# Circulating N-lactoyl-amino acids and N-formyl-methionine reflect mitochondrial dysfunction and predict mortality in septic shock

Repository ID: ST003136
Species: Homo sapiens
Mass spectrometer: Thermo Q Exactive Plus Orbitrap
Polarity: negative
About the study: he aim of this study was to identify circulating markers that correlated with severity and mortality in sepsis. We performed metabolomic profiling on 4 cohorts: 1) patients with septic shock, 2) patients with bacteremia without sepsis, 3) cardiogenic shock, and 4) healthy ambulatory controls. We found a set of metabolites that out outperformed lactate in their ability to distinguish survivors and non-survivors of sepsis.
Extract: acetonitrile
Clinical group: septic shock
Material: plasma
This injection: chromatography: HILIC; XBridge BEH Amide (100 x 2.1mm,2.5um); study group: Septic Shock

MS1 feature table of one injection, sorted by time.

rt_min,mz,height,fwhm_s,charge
6.61,364.951,8.1e4,7,-
6.61,388.913,8.0e4,7,-
6.61,476.966,4.9e4,6,-
6.61,208.935,4.3e4,9,-
6.61,428.905,4.2e4,7,-
6.61,486.947,4.0e4,7,-
6.61,552.919,3.9e4,7,-
6.61,338.915,3.2e4,6,-
6.65,335.047,8.8e5,4,-
6.65,190.036,3.2e5,7,-
6.65,175.025,1.5e5,4,-
6.65,99.020,1.0e5,28,-
6.67,112.937,6.8e5,7,-
6.67,405.028,5.6e5,7,-
6.67,373.010,1.9e5,5,-
6.69,288.392,5.1e5,6,-
6.69,114.056,5.0e5,7,-
6.69,347.003,3.7e5,25,-
6.69,272.071,1.7e5,8,-
6.71,143.082,9.2e5,5,-
6.71,159.114,8.4e5,6,-
6.71,145.540,7.4e5,5,-
6.71,643.104,6.7e5,10,1
6.71,203.104,6.0e5,6,-
6.71,157.098,5.8e5,6,-
6.71,86.025,5.1e5,6,-
6.71,292.100,4.8e5,7,-
6.71,215.067,3.8e5,7,-
6.71,87.032,2.7e5,6,-
6.71,625.114,2.4e5,5,-
6.71,73.023,2.4e5,5,-
6.71,101.048,1.8e5,6,-
6.71,201.088,1.8e5,7,-
6.71,348.999,1.8e5,12,-
6.71,157.123,1.5e5,14,-
6.71,74.025,1.4e5,32,-
6.71,203.068,1.2e5,7,-
6.71,100.040,1.2e5,5,-
6.73,340.021,9.1e5,5,-
6.73,165.009,8.9e5,5,-
6.73,989.103,5.3e5,5,-
6.73,77.298,4.3e5,6,-
6.73,82.259,4.2e5,5,-
6.73,169.977,4.0e5,5,-
6.73,311.019,3.7e5,6,-
6.73,681.050,3.7e5,6,-
6.73,342.000,3.4e5,9,-
6.73,73.232,3.3e5,5,-
6.73,168.006,3.1e5,6,-
6.73,337.021,2.9e5,7,-
6.73,166.510,2.7e5,7,-
6.73,112.040,1.7e5,6,-
6.75,369.061,4.9e5,6,-
6.75,366.986,2.1e5,7,-
6.75,312.823,1.2e5,57,-
6.77,83.025,7.4e5,7,-
6.77,205.035,5.2e5,6,-
6.77,209.030,2.0e5,19,-
6.77,973.140,1.3e5,10,-
6.77,397.079,1.2e5,6,-
6.79,191.006,3.9e5,8,-
6.79,191.034,2.7e5,19,-
6.79,250.987,2.1e5,13,-
6.79,191.004,1.7e5,3,-
6.79,391.008,8.0e4,9,-
6.79,957.175,7.9e4,8,-
6.81,85.030,8.1e5,6,-
6.81,143.021,8.3e4,32,-
6.81,130.998,7.0e4,13,-
6.82,83.025,7.7e5,9,-
6.82,147.030,4.5e5,10,1
6.82,337.040,3.0e5,11,-
6.82,217.016,2.4e5,8,-
6.82,372.970,2.1e5,8,-
6.82,406.992,1.4e5,5,-
6.82,189.587,1.0e5,5,-
6.82,192.469,1.0e5,19,-
6.82,307.078,9.7e4,5,-
6.82,319.030,5.8e4,8,-
6.82,919.227,5.4e4,4,-
6.82,389.061,5.2e4,20,-
6.82,227.087,4.7e4,152,-
6.84,91.030,2.5e5,16,-
6.84,521.056,1.5e5,8,-
6.84,665.085,1.4e5,19,1
6.84,627.138,1.4e5,15,1
6.84,687.068,9.3e4,15,-
6.84,146.025,8.5e4,266,-
6.84,336.044,8.4e4,7,-
6.84,283.264,7.3e4,210,-
6.84,385.007,7.1e4,15,-
6.84,98.956,5.7e4,9,-
6.84,102.038,4.6e4,8,-
6.84,315.070,3.6e4,17,-
6.86,293.997,3.9e5,12,-
6.86,505.093,1.4e5,14,-
6.86,401.069,9.7e4,5,-
6.86,74.025,9.4e4,447,-
6.86,136.040,3.9e4,41,-
6.86,190.843,3.8e4,12,-
6.86,130.041,3.7e4,7,-
6.88,449.153,3.9e5,5,-
6.88,433.014,2.2e5,25,1
6.88,154.999,1.5e5,19,-
6.88,126.017,1.2e5,223,-
6.88,122.025,1.1e5,237,-
6.88,224.073,8.9e4,5,-
6.88,99.020,7.4e4,14,-
6.88,527.074,7.3e4,18,-
6.88,111.013,6.8e4,14,-
6.88,280.043,6.6e4,8,-
6.88,543.039,6.5e4,12,-
6.88,130.023,6.4e4,20,-
6.88,411.032,6.2e4,15,-
6.88,371.974,4.8e4,14,-
6.88,141.023,4.5e4,14,-
6.88,242.985,4.1e4,44,-
6.88,256.236,4.1e4,20,-
6.88,102.056,3.8e4,169,-
6.88,77.016,3.3e4,9,-
6.90,147.030,5.6e5,8,-
6.90,75.009,2.9e5,172,-
6.90,88.041,1.9e5,8,-
6.90,72.993,7.5e4,11,-
6.90,233.155,3.6e4,36,-
6.92,96.970,5.9e5,12,-
6.92,392.131,9.5e4,5,-
6.92,273.023,5.6e4,48,-
6.92,335.158,4.6e4,6,-
6.92,158.912,4.4e4,16,-
6.92,159.030,3.9e4,6,-
6.94,191.000,8.3e4,8,-
6.94,273.942,5.8e4,20,-
6.94,473.008,4.8e4,12,-
6.96,213.002,2.2e5,72,-
6.96,143.915,1.0e5,9,-
6.96,373.003,9.5e4,44,-
6.96,649.120,7.4e4,15,-
6.96,515.018,6.2e4,28,-
6.96,709.050,5.3e4,11,-
6.96,427.008,5.2e4,25,-
6.98,87.009,9.1e5,8,-
6.98,335.047,4.6e5,31,-
6.98,190.930,2.4e5,5,-
6.98,357.029,2.2e5,44,1
6.98,100.986,2.1e5,24,-
6.98,126.905,1.2e5,91,-
6.98,448.989,9.1e4,34,-
6.98,439.032,8.7e4,44,-
6.98,455.007,6.8e4,7,-
6.98,103.004,6.6e4,112,-
6.98,658.068,5.7e4,11,-
6.98,118.942,5.4e4,17,-
6.98,725.017,4.9e4,14,-
6.98,293.135,4.9e4,7,-
6.98,143.035,4.9e4,124,-
6.98,158.989,4.6e4,84,-
6.98,671.103,3.7e4,10,-
6.98,521.036,3.3e4,47,-
6.98,508.001,3.1e4,47,-
7.00,253.032,9.1e4,14,-
7.00,351.022,7.0e4,61,-
7.00,192.466,5.3e4,17,-
7.00,549.056,4.5e4,16,-
7.00,220.887,3.3e4,140,-
7.00,207.051,3.1e4,11,-
7.02,96.970,7.5e5,7,-
7.02,83.025,6.8e5,5,-
7.02,344.998,4.9e5,50,-
7.02,116.928,2.0e5,17,-
7.02,167.066,1.9e5,302,-
7.02,190.992,1.1e5,14,-
7.02,171.139,3.6e4,274,-
7.02,213.078,3.4e4,38,-
7.04,103.040,4.1e5,8,-
7.04,343.002,8.4e4,29,-
7.04,307.152,8.4e4,12,-
7.04,575.071,8.3e4,11,-
7.04,553.090,8.0e4,8,-
7.04,313.172,6.4e4,5,-
7.04,613.020,5.1e4,15,-
7.04,106.059,4.3e4,76,-
7.04,191.044,3.6e4,16,-
7.04,597.054,3.4e4,13,-
7.04,74.007,3.1e4,22,-
7.06,120.012,3.2e5,20,-
7.06,276.973,7.4e4,15,-
7.06,151.984,6.9e4,15,-
7.06,569.054,6.6e4,8,-
7.06,591.037,5.0e4,13,-
7.06,382.994,3.9e4,37,-
7.06,162.049,3.4e4,55,-
7.08,87.009,8.2e5,15,-
7.08,73.030,5.7e5,21,-
7.08,260.998,5.3e5,21,1
7.08,346.000,9.6e4,37,-
7.08,191.040,7.8e4,25,-
7.08,296.038,6.6e4,57,-
7.08,358.976,6.2e4,35,-
7.08,191.055,4.8e4,12,-
